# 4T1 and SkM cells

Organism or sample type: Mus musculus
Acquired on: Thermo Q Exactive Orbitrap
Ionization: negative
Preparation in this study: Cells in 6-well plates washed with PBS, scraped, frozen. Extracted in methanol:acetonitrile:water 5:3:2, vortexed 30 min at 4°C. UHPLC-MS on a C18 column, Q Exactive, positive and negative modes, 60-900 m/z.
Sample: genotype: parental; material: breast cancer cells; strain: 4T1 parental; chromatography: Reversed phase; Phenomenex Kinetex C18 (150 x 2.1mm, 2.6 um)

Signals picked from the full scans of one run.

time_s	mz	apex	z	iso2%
135	188.093	5.4e3	-	-
135	184.026	4.3e3	-	-
135	183.030	4.3e3	-	-
135	207.042	4.0e3	-	-
135	140.024	3.6e3	-	-
135	465.271	2.9e3	-	-
135	119.060	2.8e3	-	-
136	125.899	6.7e3	-	-
136	468.234	6.0e3	-	-
136	116.024	5.0e4	-	-
136	108.019	5.0e4	-	-
136	91.029	4.8e4	-	-
136	93.008	4.6e4	-	-
136	147.030	4.2e4	-	-
136	117.019	4.0e4	-	-
136	122.035	3.8e4	-	-
136	104.024	3.7e4	-	-
136	109.039	3.6e4	-	-
136	99.019	3.5e4	-	-
136	120.019	3.3e4	-	-
136	155.035	2.5e4	-	-
136	65.013	2.4e4	-	-
136	170.046	2.3e4	-	-
136	107.024	2.2e4	-	-
136	143.035	2.1e4	-	-
136	102.008	2.1e4	-	-
136	118.003	2.1e4	-	-
136	69.008	2.0e4	-	-
136	110.035	1.9e4	-	-
136	159.030	1.8e4	-	-
136	89.013	1.8e4	-	-
136	95.024	1.7e4	-	-
136	132.019	1.7e4	-	-
136	66.008	1.7e4	-	-
136	103.016	1.7e4	-	-
136	124.014	1.6e4	-	-
136	94.003	1.6e4	-	-
136	80.000	1.5e4	-	-
136	82.028	1.4e4	-	-
136	161.046	1.3e4	-	-
